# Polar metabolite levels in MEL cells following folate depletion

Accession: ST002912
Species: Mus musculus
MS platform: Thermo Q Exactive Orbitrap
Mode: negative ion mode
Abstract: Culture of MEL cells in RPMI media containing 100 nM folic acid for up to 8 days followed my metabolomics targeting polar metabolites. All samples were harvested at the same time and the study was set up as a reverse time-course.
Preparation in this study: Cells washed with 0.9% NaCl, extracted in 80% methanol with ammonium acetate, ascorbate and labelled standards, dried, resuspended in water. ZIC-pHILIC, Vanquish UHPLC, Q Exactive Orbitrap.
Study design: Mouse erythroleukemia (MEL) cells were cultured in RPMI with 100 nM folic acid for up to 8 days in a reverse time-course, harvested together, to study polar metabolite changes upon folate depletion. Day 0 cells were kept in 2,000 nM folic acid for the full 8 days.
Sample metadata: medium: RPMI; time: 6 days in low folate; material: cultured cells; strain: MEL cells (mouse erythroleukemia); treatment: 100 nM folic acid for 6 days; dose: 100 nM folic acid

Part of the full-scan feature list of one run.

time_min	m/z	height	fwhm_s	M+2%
1.79	643.293	8.4e4	14	-
1.79	297.048	6.4e4	13	-
1.79	287.260	6.3e4	10	-
1.79	269.122	6.1e4	7	-
1.79	323.151	4.3e4	6	-
1.81	291.125	3.6e5	17	-
1.81	240.059	1.8e5	12	-
1.81	239.130	1.7e5	16	-
1.81	621.309	1.6e5	17	-
1.81	241.057	1.4e5	13	-
1.81	524.301	1.2e5	19	-
1.81	355.154	1.2e5	12	-
1.81	291.161	1.0e5	9	-
1.81	526.259	9.3e4	13	-
1.81	390.332	7.9e4	11	-
1.81	248.080	7.4e4	20	-
1.81	235.135	5.1e4	14	-
1.81	506.291	4.6e4	9	-
1.81	311.224	4.5e4	13	-
1.83	599.323	4.4e5	19	-
1.83	271.228	2.8e5	13	-
1.83	223.029	2.7e5	16	-
1.83	311.127	2.3e5	9	-
1.83	236.106	1.6e5	16	-
1.83	522.285	9.2e4	17	-
1.83	437.269	8.9e4	14	-
1.83	195.140	8.1e4	14	-
1.83	299.203	7.7e4	12	-
1.83	223.135	7.6e4	19	-
1.83	568.271	7.2e4	14	-
1.83	645.308	6.3e4	14	-
1.86	219.176	3.8e5	23	-
1.86	163.062	3.7e5	10	-
1.86	597.307	3.3e5	17	-
1.86	309.172	2.7e5	22	-
1.86	619.293	2.6e5	17	-
1.86	221.155	2.0e5	19	-
1.86	482.256	1.8e5	27	-
1.86	168.990	1.8e5	6	-
1.86	481.750	1.0e5	20	-
